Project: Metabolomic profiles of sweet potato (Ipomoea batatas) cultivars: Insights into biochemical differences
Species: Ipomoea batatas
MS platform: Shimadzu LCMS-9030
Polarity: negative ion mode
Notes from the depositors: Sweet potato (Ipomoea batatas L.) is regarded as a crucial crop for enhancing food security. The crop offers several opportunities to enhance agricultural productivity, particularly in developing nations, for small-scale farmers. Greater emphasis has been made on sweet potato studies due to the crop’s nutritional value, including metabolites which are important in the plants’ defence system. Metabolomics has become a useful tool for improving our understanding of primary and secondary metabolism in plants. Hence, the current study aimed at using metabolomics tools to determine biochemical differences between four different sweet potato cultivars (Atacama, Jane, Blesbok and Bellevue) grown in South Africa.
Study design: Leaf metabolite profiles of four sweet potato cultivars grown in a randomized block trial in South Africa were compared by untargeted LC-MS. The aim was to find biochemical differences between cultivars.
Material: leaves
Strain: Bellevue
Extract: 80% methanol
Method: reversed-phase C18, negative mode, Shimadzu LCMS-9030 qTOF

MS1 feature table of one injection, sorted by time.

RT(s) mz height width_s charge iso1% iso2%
36 421.076 3.1e4 2 1 18 12
36 292.008 1.2e4 3 1 10 10
36 371.120 1.1e4 2 1 15 6
36 451.123 5.5e3 6 1 21 50
36 215.033 8.2e3 7 - - -
36 377.086 3.7e4 5 1 14 33
37 533.173 7.4e4 4 - - -
37 535.178 4.9e3 4 1 18 -
37 478.142 4.1e3 5 1 20 -
37 404.105 3.0e4 4 1 18 5
37 363.034 4.9e3 5 1 17 -
37 191.056 1.5e5 7 - - -
37 534.177 1.7e4 4 - - -
38 192.060 1.4e4 6 1 22 -
38 383.120 3.7e4 5 1 17 5
38 207.051 9.4e3 7 1 10 -
39 383.084 5.2e3 6 1 19 -
39 527.139 8.1e3 6 1 21 -
39 115.003 4.7e3 7 - - -
39 185.022 7.3e3 8 - - -
39 391.106 4.1e3 4 - - -
39 165.040 3.9e3 7 - - -
40 133.014 2.2e4 7 1 7 -
43 458.959 8.2e3 7 - - -
43 203.020 5.3e3 13 1 12 -
44 191.020 1.3e5 10 1 8 2
44 111.008 2.1e4 10 1 8 -
44 421.003 1.6e4 7 1 15 13
44 173.009 6.1e3 12 1 12 -
48 431.105 6.2e3 16 1 21 -
48 439.079 6.4e3 16 - - -
52 369.083 9.4e3 8 - - -
58 371.099 5.5e3 11 - - -
59 331.067 5.0e3 9 1 21 -
74 341.087 5.7e3 15 - - -
75 503.142 5.2e3 14 - - -
76 301.057 7.7e3 16 - - -
82 218.103 4.4e3 9 - - -
86 369.083 2.3e4 18 - - -
87 370.087 4.5e3 18 - - -
89 355.094 8.8e3 15 - - -
90 451.058 4.9e3 16 1 23 -
90 707.184 1.4e4 9 1 37 11
90 375.070 1.8e4 18 - - -
91 353.088 2.2e5 16 1 18 -
91 729.166 7.7e3 9 - - -
94 365.014 1.1e4 7 - - -
96 365.018 5.2e3 3 - - -
97 577.136 8.6e3 10 - - -
100 365.001 7.1e3 13 1 17 -
100 373.034 6.0e3 10 1 20 38
101 342.092 5.1e3 13 - - -
103 341.088 2.6e4 14 - - -
103 315.072 5.3e3 10 - - -
109 451.125 2.1e4 44 1 25 6
110 789.211 4.3e3 31 - - -
111 461.131 1.6e4 15 - - -
112 497.109 6.1e3 14 - - -
114 173.045 4.9e3 14 - - -
115 311.078 3.3e4 14 1 17 3
115 379.065 5.0e3 14 - - -
118 497.130 4.1e3 6 - - -
119 487.102 7.1e3 18 - - -
120 503.142 8.0e3 25 - - -
122 289.072 1.9e4 13 1 19 -
129 339.073 7.1e3 13 1 21 -
134 354.092 7.6e3 14 1 21 -
135 353.088 4.1e4 14 - - -
136 707.184 3.9e3 16 - - -
138 370.087 1.1e4 18 - - -
139 207.051 1.6e4 18 - - -
139 285.044 4.9e3 11 - - -
139 739.174 4.8e3 8 1 36 20
140 369.083 5.8e4 19 - - -
140 437.071 8.6e3 21 - - -
149 465.105 4.0e3 16 1 29 -
160 417.104 5.7e3 17 - - -
167 343.104 1.2e4 14 - - -
170 342.092 4.3e3 9 - - -
171 539.118 8.0e3 9 - - -
171 504.145 1.0e4 8 - - -
172 341.088 2.2e4 9 - - -
172 383.099 6.7e3 8 - - -
172 503.142 3.9e4 8 - - -
174 179.035 2.4e4 8 1 12 -
175 375.070 6.8e3 8 - - -
175 707.348 4.4e3 2 - - -
176 421.076 1.2e4 7 1 21 -
176 695.185 5.5e3 10 - - -
179 707.377 4.5e3 4 - - -
179 708.352 6.6e3 3 - - -
180 708.329 4.4e3 3 - - -
181 353.017 4.5e3 3 - - -
183 708.361 6.3e3 4 - - -
184 858.241 1.1e4 16 1 32 -
185 857.238 2.6e4 16 - - -
186 731.172 5.5e3 24 - - -
186 353.014 5.3e3 2 - - -
186 353.007 3.9e3 2 - - -
187 729.167 4.6e4 24 - - -
188 353.011 5.5e3 2 - - -
188 708.334 4.3e3 13 - - -
189 192.059 5.5e3 21 - - -
190 707.185 4.6e5 21 1 46 -
190 191.056 6.0e4 22 - - -
190 451.060 1.3e4 22 - - -
190 353.088 4.1e5 25 1 23 5
190 730.170 1.7e4 24 - - -
191 709.190 5.9e4 19 1 23 -
191 191.014 8.1e3 24 - - -
191 707.389 5.4e3 13 - - -
192 760.096 5.9e3 20 - - -
192 353.210 6.1e3 18 - - -
193 705.169 6.5e3 19 - - -
193 658.158 5.6e3 11 - - -
194 173.045 5.5e3 14 - - -
194 353.233 4.9e3 17 - - -
195 931.232 4.7e3 7 1 49 -
197 577.136 7.5e3 8 1 35 -
197 707.368 6.5e3 2 - - -
198 708.351 5.4e3 1 - - -
198 191.018 4.6e3 6 - - -
199 787.196 8.0e3 5 1 41 14
200 611.160 4.4e3 6 - - -
200 421.076 1.0e4 10 - - -
200 707.346 4.4e3 3 - - -
201 375.070 6.9e3 10 - - -
201 451.125 1.0e4 6 - - -
201 511.146 6.5e3 7 1 32 8
201 503.142 6.5e3 7 - - -
202 805.212 8.8e3 7 1 42 -
202 841.207 5.7e3 5 1 42 17
203 863.185 7.8e3 5 1 57 -
204 509.131 5.2e3 5 - - -
204 399.096 4.5e3 6 - - -
204 443.193 1.7e4 4 1 28 6
205 695.185 5.5e3 4 1 35 14
205 385.115 4.9e3 4 1 22 -
205 459.152 5.4e3 8 1 30 -
206 341.088 1.7e4 4 1 19 6
207 289.072 4.2e4 4 1 18 4
208 369.083 2.5e4 3 1 20 -
208 465.017 1.6e4 4 1 20 16
208 487.146 4.1e3 6 1 31 -
209 891.223 7.7e3 4 1 51 18
209 363.076 1.3e4 5 1 18 -
210 909.233 1.6e4 4 1 48 17
210 307.068 7.6e3 6 - - -
210 595.168 2.3e4 4 1 33 10
210 466.145 6.7e3 5 - - -
210 306.074 1.6e4 6 - - -
211 465.141 2.4e4 6 - - -
211 659.166 4.0e3 4 1 33 -
211 305.070 1.1e5 5 - - -
211 625.142 9.5e3 5 1 33 -
212 707.184 6.2e4 4 1 37 10
212 729.167 5.8e3 4 1 41 18
212 979.238 4.3e3 4 - - -
212 353.088 2.7e5 6 1 19 4
212 951.244 3.3e4 5 1 46 19
212 191.056 2.0e4 5 1 8 -
212 933.233 1.3e4 5 1 52 -
212 375.070 5.1e3 6 - - -
213 191.014 4.9e3 7 - - -
213 784.152 4.2e3 5 1 43 -
213 515.139 5.0e3 4 - - -
214 575.121 6.1e3 5 1 40 -
214 885.211 6.8e3 5 1 51 -
214 837.194 5.6e3 4 1 50 -
214 406.166 4.2e3 5 1 25 -
215 531.115 1.1e5 5 1 29 -
215 509.131 4.1e3 4 - - -
216 337.093 7.9e3 5 - - -
216 819.221 4.4e3 4 - - -
216 533.129 2.7e4 7 1 26 -
217 434.105 8.8e3 6 2 51 -
217 869.217 3.5e4 7 1 46 -
217 395.192 4.8e3 5 - - -
218 935.248 5.0e3 4 1 52 -
218 965.259 2.0e4 6 1 50 -
218 925.228 7.9e3 4 1 47 29
218 979.272 7.4e3 4 1 50 -
218 379.162 6.1e3 4 1 23 -
219 387.167 3.5e4 5 1 20 -
219 867.201 6.6e3 8 1 47 -
219 947.248 5.5e3 4 1 51 83
219 483.117 3.9e3 3 2 53 -
219 467.160 5.4e3 8 1 25 -
219 967.242 1.5e4 4 1 44 15
219 556.134 7.9e3 3 2 54 -
219 341.091 5.9e3 4 - - -
220 507.115 4.2e3 3 1 33 -
220 771.201 4.7e4 3 1 36 13
220 803.186 6.4e3 8 1 49 -
221 303.091 5.7e3 5 1 19 -
221 367.104 2.9e4 5 1 21 4
221 841.207 5.6e3 4 1 48 20
222 993.254 1.4e4 3 1 54 23
222 661.119 5.6e3 5 1 36 -
222 873.233 1.6e4 3 1 43 17
